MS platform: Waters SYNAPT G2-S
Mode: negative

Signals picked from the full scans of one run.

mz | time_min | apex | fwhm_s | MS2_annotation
242.138 | 2.94 | 3.1e5 | 12 |
371.128 | 2.94 | 9.5e4 | 16 |
403.192 | 2.94 | 5.8e4 | 16 |
240.122 | 2.94 | 4.1e4 | 16 |
287.148 | 2.94 | 1.8e4 | 16 |
318.098 | 2.94 | 1.2e4 | 21 |
360.144 | 2.94 | 1.1e4 | 16 |
403.156 | 2.94 | 8.7e3 | 24 |
334.129 | 2.94 | 7.2e3 | 29 |
427.192 | 2.94 | 6.4e3 | 16 |
331.137 | 2.94 | 5.5e3 | 33 |
321.007 | 3.00 | 5.8e4 | 12 |
121.029 | 3.00 | 3.7e4 | 26 |
234.972 | 3.00 | 3.7e4 | 12 |
380.170 | 3.00 | 1.8e4 | 17 |
273.074 | 3.00 | 1.5e4 | 21 |
607.121 | 3.00 | 6.8e3 | 12 |
477.097 | 3.00 | 6.4e3 | 34 |
686.980 | 3.00 | 5.9e3 | 29 |
139.993 | 3.00 | 4.4e3 | 12 |
155.017 | 3.00 | 4.3e3 | 12 |
362.159 | 3.00 | 4.2e3 | 50 |
172.097 | 3.06 | 5.7e5 | 16 |
447.087 | 3.06 | 3.6e5 | 12 |
320.114 | 3.06 | 2.3e5 | 16 |
361.146 | 3.06 | 1.1e5 | 12 |
219.122 | 3.06 | 7.1e4 | 16 |
469.068 | 3.06 | 3.5e4 | 17 |
567.034 | 3.06 | 3.5e4 | 12 |
309.098 | 3.06 | 1.2e4 | 16 |
481.094 | 3.06 | 1.2e4 | 16 |
389.176 | 3.06 | 7.0e3 | 24 |
285.038 | 3.06 | 6.2e3 | 21 |
461.066 | 3.06 | 6.0e3 | 26 |
589.016 | 3.06 | 5.8e3 | 29 |
289.163 | 3.06 | 5.4e3 | 21 |
243.122 | 3.06 | 4.8e3 | 59 |
175.024 | 3.14 | 3.5e4 | 21 |
335.019 | 3.14 | 3.2e4 | 36 |
113.024 | 3.14 | 2.2e4 | 21 |
345.115 | 3.14 | 2.0e4 | 21 |
215.001 | 3.14 | 1.9e4 | 13 |
258.133 | 3.14 | 1.3e4 | 26 |
255.064 | 3.14 | 1.1e4 | 34 |
553.093 | 3.14 | 8.9e3 | 29 |
259.026 | 3.14 | 7.2e3 | 21 |
413.140 | 3.14 | 6.9e3 | 33 |
183.102 | 3.14 | 3.8e3 | 41 |
228.123 | 3.20 | 2.2e5 | 17 |
347.131 | 3.20 | 6.3e4 | 17 |
347.167 | 3.20 | 1.6e4 | 26 |
271.153 | 3.20 | 1.1e4 | 17 |
418.203 | 3.20 | 8.5e3 | 17 |
218.978 | 3.20 | 6.7e3 | 21 |
359.131 | 3.20 | 6.5e3 | 26 |
491.112 | 3.20 | 4.1e3 | 29 |
333.004 | 3.28 | 1.2e6 | 29 | C15H9O7S-
253.049 | 3.28 | 7.0e5 | 26 |
377.141 | 3.28 | 3.1e4 | 17 |
399.161 | 3.28 | 1.9e4 | 21 |
433.108 | 3.28 | 1.7e4 | 29 |
332.114 | 3.28 | 1.3e4 | 17 |
452.951 | 3.28 | 6.6e3 | 21 |
485.100 | 3.28 | 5.8e3 | 24 |
224.046 | 3.28 | 4.9e3 | 26 |
223.039 | 3.28 | 4.9e3 | 26 |
399.122 | 3.28 | 4.8e3 | 29 |
225.054 | 3.28 | 4.1e3 | 29 |
195.044 | 3.28 | 3.9e3 | 29 |
209.059 | 3.28 | 3.4e3 | 26 |
278.104 | 3.34 | 3.5e4 | 22 |
385.182 | 3.34 | 3.1e4 | 13 |
201.112 | 3.34 | 2.8e4 | 17 |
433.202 | 3.34 | 1.6e4 | 17 |
363.162 | 3.34 | 1.6e4 | 29 |
336.022 | 3.34 | 5.7e3 | 26 |
435.217 | 3.34 | 5.0e3 | 17 |
547.137 | 3.34 | 5.0e3 | 26 |
134.894 | 3.34 | 4.0e3 | 46 |
363.014 | 3.43 | 8.9e4 | 21 |
283.059 | 3.43 | 3.1e4 | 21 |
447.124 | 3.43 | 3.1e4 | 16 |
268.036 | 3.43 | 1.2e4 | 21 |
346.129 | 3.43 | 1.0e4 | 16 |
475.081 | 3.43 | 9.7e3 | 21 |
376.139 | 3.43 | 5.9e3 | 16 |
637.130 | 3.43 | 5.4e3 | 16 |
285.074 | 3.43 | 5.3e3 | 25 |
417.207 | 3.43 | 4.4e3 | 21 |
240.041 | 3.43 | 3.4e3 | 16 |
269.043 | 3.49 | 6.3e4 | 17 |
405.208 | 3.49 | 5.7e4 | 12 |
277.127 | 3.49 | 3.1e4 | 17 |
289.163 | 3.49 | 2.5e4 | 17 |
489.133 | 3.49 | 1.3e4 | 34 |
184.097 | 3.49 | 9.0e3 | 17 |
505.092 | 3.49 | 7.7e3 | 34 |
345.152 | 3.49 | 7.5e3 | 17 |
119.050 | 3.49 | 5.0e3 | 17 |
247.153 | 3.49 | 4.4e3 | 16 |
